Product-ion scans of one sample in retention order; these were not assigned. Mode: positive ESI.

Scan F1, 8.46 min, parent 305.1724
(305.172 100)
(304.190 3)

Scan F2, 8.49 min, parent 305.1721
(305.172 100)

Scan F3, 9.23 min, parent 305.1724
(305.172 100)

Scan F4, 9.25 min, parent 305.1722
(305.172 100)

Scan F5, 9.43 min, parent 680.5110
(351.214 100)
(288.217 27)
(352.217 18)
(120.066 15)
(289.220 5)
(102.055 5)
(353.223 4)
(398.241 3)
(270.207 3)

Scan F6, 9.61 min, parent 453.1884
(453.188 100)
(237.146 19)

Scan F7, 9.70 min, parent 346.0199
(346.020 100)
(330.997 75)
(332.000 14)
(315.973 7)
(332.995 5)
(299.026 3)

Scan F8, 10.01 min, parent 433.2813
(137.046 100)
(133.065 54)
(433.281 42)
(134.068 11)
(138.048 9)
(297.133 6)
(105.070 3)

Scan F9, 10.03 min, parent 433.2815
(137.046 100)
(133.065 67)
(433.281 47)
(134.069 10)
(297.132 6)
(105.069 4)

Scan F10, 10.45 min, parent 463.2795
(395.252 100)
(463.280 68)
(351.226 23)
(74.059 22)
(438.226 18)
(147.076 18)
(377.243 14)
(422.264 12)
(448.278 11)

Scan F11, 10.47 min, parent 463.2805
(395.251 100)
(463.280 60)
(351.225 18)
(438.225 13)
(422.262 12)
(147.076 12)

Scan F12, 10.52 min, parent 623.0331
(623.031 100)
(540.007 67)
(393.972 44)
(477.989 38)
(455.989 27)
(331.952 25)
(475.995 24)
(558.016 24)
(415.971 22)
(413.975 22)
(351.961 20)
(289.944 18)
(125.991 15)

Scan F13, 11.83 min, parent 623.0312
(623.030 100)
(540.006 67)
(393.971 36)
(477.989 32)
(455.985 24)
(558.018 22)
(475.995 22)
(413.975 20)
(331.955 19)
(415.975 17)
(289.941 16)

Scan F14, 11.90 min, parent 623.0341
(623.030 100)
(540.008 88)
(477.989 41)
(393.972 37)
(475.993 33)
(413.979 31)
(331.955 28)
(415.971 26)
(558.018 23)
(455.990 20)
(351.961 20)
(289.944 15)

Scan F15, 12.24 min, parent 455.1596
(455.159 100)
(119.085 5)

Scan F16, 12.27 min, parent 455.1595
(455.159 100)
(119.085 5)
(135.080 4)

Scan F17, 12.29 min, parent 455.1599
(455.159 100)
(119.086 11)
(135.080 4)
(107.085 3)

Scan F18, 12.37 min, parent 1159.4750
(1159.476 100)

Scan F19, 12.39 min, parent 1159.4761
(1159.475 100)

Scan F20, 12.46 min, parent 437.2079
(437.208 100)
(307.138 52)
(261.043 30)
(297.065 26)
(298.132 25)
(279.054 23)
(195.013 20)
(204.980 20)
(279.107 16)
(204.017 15)
(217.054 14)
(253.074 11)
(149.023 11)
(222.991 11)
(235.064 10)
(186.007 9)
(177.002 8)
(409.183 8)
(271.084 8)
(241.002 7)
(353.127 7)
(167.995 6)
(251.078 6)
(335.116 5)
(265.073 5)
(270.101 5)

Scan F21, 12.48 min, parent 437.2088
(437.208 100)
(307.139 49)
(297.065 30)
(261.044 29)
(298.132 28)
(279.054 28)
(195.013 24)
(204.981 21)
(279.107 18)
(222.991 13)
(235.064 12)
(177.001 12)
(217.054 11)
(186.007 11)
(204.017 11)
(251.074 9)
(253.074 8)
(335.118 7)
(353.127 7)
(167.997 7)
(271.086 7)
(149.023 6)
(270.101 6)
(409.186 6)
(241.002 6)
(308.142 6)
(265.074 5)
(160.991 5)

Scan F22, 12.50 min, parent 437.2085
(437.208 100)
(307.137 59)
(261.044 44)
(279.054 34)
(195.013 33)
(297.064 32)
(298.132 29)
(204.981 26)
(279.107 23)
(222.992 22)
(235.064 17)
(217.054 16)
(253.075 14)
(167.997 13)
(177.002 13)
(186.008 13)
(204.018 12)
(149.023 12)
(251.075 10)
(353.127 10)
(335.118 9)
(265.074 8)
(270.101 7)
(113.027 7)
(315.075 7)
(241.003 7)
(409.187 7)
(280.057 7)

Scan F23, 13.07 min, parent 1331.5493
(1331.550 100)

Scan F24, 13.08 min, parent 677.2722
(677.268 100)
(281.099 15)
(367.135 12)
(674.762 7)
(195.062 7)
(299.111 6)

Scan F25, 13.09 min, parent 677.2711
(677.270 100)
(281.100 17)
(367.136 12)
(674.763 8)
(299.112 7)
(675.260 6)
(453.172 6)
(195.063 5)

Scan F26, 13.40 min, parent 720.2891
(720.287 100)
(367.134 12)
(281.099 11)
(299.109 6)
(717.781 6)
(453.174 5)

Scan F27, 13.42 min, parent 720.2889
(720.289 100)
(281.099 12)
(367.136 10)
(717.779 10)
(299.111 5)
(453.175 5)

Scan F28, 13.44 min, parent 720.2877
(720.288 100)
(281.100 15)
(367.136 12)
(717.781 9)
(453.176 7)
(625.252 5)

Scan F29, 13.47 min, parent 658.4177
(658.417 100)
(133.085 3)

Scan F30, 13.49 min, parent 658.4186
(658.417 100)
(89.059 4)
(133.085 4)

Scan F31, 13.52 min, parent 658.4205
(658.417 100)
(133.086 6)
(340.251 5)

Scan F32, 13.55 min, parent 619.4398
(619.438 100)
(301.140 10)
(540.007 5)

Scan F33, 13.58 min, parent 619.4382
(619.438 100)
(301.142 12)
(540.004 5)

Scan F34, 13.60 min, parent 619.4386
(619.438 100)
(301.141 8)
(540.007 3)

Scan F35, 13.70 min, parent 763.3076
(763.306 100)
(281.099 11)
(367.135 7)
(760.298 5)
(453.173 4)
(299.108 4)

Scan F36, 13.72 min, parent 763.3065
(763.306 100)
(281.100 10)
(367.138 10)
(760.797 9)
(453.174 6)
(760.296 5)
(299.111 5)
(711.286 4)
(761.299 4)
(539.211 4)
(385.146 3)

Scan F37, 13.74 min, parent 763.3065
(763.305 100)
(367.137 9)
(760.801 9)
(281.100 7)
(453.173 6)
(760.301 4)
(299.112 4)
(761.295 4)
(385.145 3)
(155.070 3)

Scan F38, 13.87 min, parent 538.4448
(538.444 100)
(377.339 61)
(417.371 41)
(351.323 39)
(491.444 18)
(378.343 16)
(418.373 10)
(352.326 9)
(473.432 7)
(492.445 5)
(83.085 3)

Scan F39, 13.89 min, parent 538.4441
(538.442 100)
(377.339 73)
(351.324 51)
(417.370 45)
(491.444 19)
(378.341 15)
(418.375 14)
(352.326 9)
(473.434 9)
(83.086 6)
(492.448 4)
(123.116 2)

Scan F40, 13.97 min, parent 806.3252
(806.324 100)
(367.136 7)
(281.099 4)

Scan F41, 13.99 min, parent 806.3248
(806.323 100)
(803.817 6)
(367.136 6)
(281.099 4)
(453.173 4)
(803.314 4)
(539.213 2)
(711.281 2)
(385.148 2)
(155.070 2)
(299.111 2)
(804.820 2)
(677.268 2)
(625.247 2)

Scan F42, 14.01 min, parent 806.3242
(806.324 100)
(367.136 7)
(803.821 6)
(281.099 5)
(453.175 4)
(385.146 4)
(803.313 3)
(804.318 3)
(155.070 3)
(299.111 3)
(539.212 2)
(625.249 2)
(69.033 2)

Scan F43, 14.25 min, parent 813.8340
(813.832 100)
(810.822 5)

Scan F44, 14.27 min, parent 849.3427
(849.342 100)
(846.836 6)
(367.137 4)
(847.336 4)
(453.172 4)
(846.337 4)
(155.071 3)
(281.100 2)
(539.208 2)
(299.110 2)
(847.840 2)
(385.148 2)
(471.182 2)
(754.296 2)
(69.034 2)

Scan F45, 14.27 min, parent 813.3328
(813.330 100)
(810.319 4)

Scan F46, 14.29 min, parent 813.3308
(813.331 100)
(810.823 7)

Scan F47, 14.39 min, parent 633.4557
(633.454 100)
(301.141 34)
(302.144 7)
(304.261 6)
(353.264 5)

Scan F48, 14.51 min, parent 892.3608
(892.360 100)
(889.861 3)
(367.136 3)
(453.174 3)
(155.070 2)
(889.353 2)
(890.356 2)
(385.148 2)
(281.099 2)
(539.211 2)
(711.279 2)
(471.183 1)
(69.034 1)
(299.110 1)

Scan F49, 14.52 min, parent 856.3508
(856.350 100)
(367.137 3)
(853.848 3)
(385.149 3)
(155.070 1)
(69.033 1)

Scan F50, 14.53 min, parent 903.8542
(903.853 100)
(389.118 12)
(860.831 8)
(303.081 6)
(900.844 6)
(475.155 5)
(901.339 5)
(774.295 5)
(561.193 5)
(860.333 5)
(731.280 4)
(367.136 4)
(901.839 4)
(902.342 3)
(731.778 3)
(861.336 3)

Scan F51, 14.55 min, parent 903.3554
(903.351 100)
(389.119 11)
(475.156 7)
(860.334 6)
(901.347 6)
(561.196 6)
(774.296 5)
(860.835 5)
(900.846 5)
(900.345 5)
(303.081 4)
(774.801 4)
(281.100 3)
(367.134 3)
(731.278 3)
(647.225 3)
(390.120 2)

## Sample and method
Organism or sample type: Burkholderia cenocepacia
MS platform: impact II
Preparation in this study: Cultures extracted with ethyl acetate or C18 SPE; extracts analysed by UPLC-HRMS/MS on a Bruker impact II in positive mode.
Run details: genotype: hmgA mutant (pyomelanin-producing); medium: synthetic CF sputum medium (SCFM2); strain: K56-2; method: positive mode, impact II
Dataset: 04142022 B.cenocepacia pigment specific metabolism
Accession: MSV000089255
